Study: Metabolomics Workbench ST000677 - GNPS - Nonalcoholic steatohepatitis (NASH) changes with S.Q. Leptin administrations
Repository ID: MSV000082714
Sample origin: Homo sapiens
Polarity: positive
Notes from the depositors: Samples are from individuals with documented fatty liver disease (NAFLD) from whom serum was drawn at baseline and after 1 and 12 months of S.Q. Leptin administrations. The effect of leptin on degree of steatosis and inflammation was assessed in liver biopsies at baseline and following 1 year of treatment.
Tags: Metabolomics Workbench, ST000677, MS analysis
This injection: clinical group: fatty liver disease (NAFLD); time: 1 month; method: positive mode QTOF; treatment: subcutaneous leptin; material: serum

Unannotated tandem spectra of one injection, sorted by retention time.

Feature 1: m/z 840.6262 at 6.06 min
184.0735/10
782.5721/100
840.6256/19

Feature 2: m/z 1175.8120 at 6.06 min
621.4834/3
707.4781/2
708.4734/3
719.4495/2
725.5406/1
741.5333/1
745.4794/3
751.5759/2
752.5547/1
752.5905/2
766.4900/1
766.5380/20
767.5294/2
767.5562/6
778.5392/11
779.5417/5
782.5658/3
783.5479/1
790.5364/3
791.5541/3
802.5293/10
803.5328/4
804.5549/33
805.5568/10
806.5394/2
828.5555/4
829.5565/4
1175.8234/100

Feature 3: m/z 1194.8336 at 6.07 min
745.4767/4
778.5428/11
779.5298/5
802.5463/8
803.5405/6
804.5493/65
805.5617/18
828.5533/9
829.5563/6
1194.8279/100

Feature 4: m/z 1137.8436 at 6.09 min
583.4858/1
667.4717/5
692.4907/1
707.4744/4
725.5483/18
726.5442/4
726.5739/8
727.5618/4
728.5417/2
742.5139/2
751.5657/16
751.6078/1
752.5416/3
752.5881/15
753.5770/4
766.5304/11
766.5614/2
767.5281/13
767.5643/4
768.5582/3
778.5151/3
778.5552/4
779.5157/1
779.5551/2
782.5372/4
802.5468/1
804.5366/11
805.5382/6
806.5652/6
1137.8285/100

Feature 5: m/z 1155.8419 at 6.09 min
595.4736/2
666.4735/2
692.5195/2
719.4570/2
725.5500/12
726.5555/2
728.5273/2
745.4763/3
749.1871/2
751.5780/32
752.5335/2
752.5811/2
766.5229/2
778.5491/12
803.5437/3
804.5488/22
1155.8264/100

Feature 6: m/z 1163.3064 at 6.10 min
583.4725/10
621.4941/11
707.4604/7
719.4548/6
726.5789/7
728.5187/10
745.4779/6
751.5672/11
751.5901/19
752.5617/19
752.5945/8
766.5283/87
767.5604/7
778.5391/74
779.5201/4
779.5428/8
782.5646/4
792.5243/7
803.5245/4
804.5517/100
804.6251/4
805.5580/6
854.5895/4

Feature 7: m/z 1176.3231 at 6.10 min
621.4728/3
745.4891/4
751.5897/2
766.5330/23
804.5514/54
805.5679/4
828.5417/3
1146.3330/4
1159.5890/2
1176.3264/100

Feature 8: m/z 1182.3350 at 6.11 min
692.4792/2
719.4459/2
745.4720/2
751.5712/9
752.5709/3
766.5325/2
778.5325/21
802.5404/3
804.5534/50
805.5349/3
805.5670/3
805.5962/3
830.5562/3
1182.3256/100

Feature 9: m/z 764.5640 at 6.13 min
184.0736/18
623.5046/100
706.5379/60

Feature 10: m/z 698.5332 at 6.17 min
119.0858/19
547.4012/5
681.4755/100

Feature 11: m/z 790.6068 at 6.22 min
184.0725/18
732.5559/100

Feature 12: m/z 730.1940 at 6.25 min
184.0729/100
185.0769/6

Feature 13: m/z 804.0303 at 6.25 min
184.0719/55
185.0757/8
621.4863/72
745.4772/81
782.5718/96
783.5750/100
784.5794/47

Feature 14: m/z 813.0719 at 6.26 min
184.0722/100
185.0680/15
185.0798/8
186.0800/13
214.0873/10
478.3185/25
627.5067/11
627.5241/31
772.5210/16
783.5972/24
808.5441/22
808.5963/37

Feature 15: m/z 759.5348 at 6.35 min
86.0971/4
124.9996/10
184.0724/100
184.8568/5
184.9604/6
185.0748/36
497.3448/5
757.1558/20

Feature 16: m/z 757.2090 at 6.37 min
184.0728/100
185.0742/9

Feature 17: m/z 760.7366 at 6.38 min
124.9994/8
184.0723/100
185.0750/57
186.0768/36
758.1558/16

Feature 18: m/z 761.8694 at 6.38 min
184.0726/100
185.0757/54
186.0770/43
187.0798/6
759.1495/9

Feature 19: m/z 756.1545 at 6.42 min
184.0732/100
754.1259/5

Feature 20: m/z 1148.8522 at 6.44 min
184.0715/6
597.4896/5
721.4690/6
758.5706/80
759.5724/36
780.5497/100
781.5552/50
1148.8357/46

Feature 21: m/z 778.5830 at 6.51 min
184.0726/14
579.5350/71
637.5150/100

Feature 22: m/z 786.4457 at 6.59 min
124.9997/6
184.0728/100
185.0757/48
186.0773/22
784.0833/12

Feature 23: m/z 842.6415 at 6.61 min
184.0730/11
784.5857/100
842.6385/21

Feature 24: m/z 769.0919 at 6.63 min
184.0721/100
185.0752/23
186.0773/9
627.5233/24
694.5105/4
731.6061/17
753.5906/24

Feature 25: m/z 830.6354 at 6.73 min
184.0726/11
647.5014/6
771.4933/7
772.5865/100

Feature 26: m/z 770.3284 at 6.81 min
184.0729/82
185.0752/13
629.5411/6
760.5873/62
761.5900/100
762.5921/60

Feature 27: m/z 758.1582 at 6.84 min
184.0724/100

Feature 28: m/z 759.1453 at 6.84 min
184.0724/100
185.0757/8

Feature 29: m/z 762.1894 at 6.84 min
124.9995/6
184.0725/100
185.0754/30
186.0766/5

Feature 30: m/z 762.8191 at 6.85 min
124.9996/7
184.0724/100
185.0752/59
186.0771/34
760.1630/15

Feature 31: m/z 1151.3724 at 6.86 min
184.0722/6
723.5038/5
760.5823/82
761.5767/5
782.5634/100
783.5799/5
1151.3602/30

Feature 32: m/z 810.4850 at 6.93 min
86.0975/4
124.9999/10
184.0730/100
184.8576/8
184.9631/6
185.0673/8
185.1689/5
524.3728/11
526.3299/5
808.0195/29

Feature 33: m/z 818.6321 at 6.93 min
184.0732/44
760.5880/100
810.6014/19

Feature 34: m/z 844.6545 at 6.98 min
184.0725/11
786.6017/100
844.6499/29

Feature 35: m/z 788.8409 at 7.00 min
124.9995/8
184.0726/100
185.0753/56
186.0772/33
786.0946/18

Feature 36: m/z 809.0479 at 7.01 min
146.9815/10
184.0732/73
603.5345/21
625.5191/91
626.5236/19
749.5121/100
750.5154/27
786.6004/6
788.5992/5

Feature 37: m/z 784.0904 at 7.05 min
184.0731/100
185.0764/5

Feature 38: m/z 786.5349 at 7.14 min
124.9998/8
184.0728/100
184.8563/5
184.9617/7
185.1679/5
502.3307/4
524.3718/9
784.0966/28

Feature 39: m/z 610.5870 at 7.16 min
59.0631/18
264.2700/2
311.2581/2
312.2635/4
313.2659/2
337.2760/1
338.2748/3
339.2836/2
534.5239/4
552.5340/1
575.4961/11
593.5037/3
610.5885/100

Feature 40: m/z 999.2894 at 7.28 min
207.0322/2
267.0020/3
281.0500/3
282.0467/2
341.0294/7
342.0099/2
355.0701/16
356.0493/1
356.0715/6
371.0813/2
371.1023/9
372.1006/8
429.0900/11
430.0887/10
445.1129/2
445.1309/4
446.1260/8
503.1065/3
503.1247/1
504.1139/1
506.3653/1
519.1439/1
778.6040/2
792.0844/1
797.2875/2
805.1081/4
812.6214/1
834.5931/3
948.1985/1
964.2448/7
964.2656/2
964.2903/3
981.5696/2
982.5732/1
982.5968/3
999.2943/100
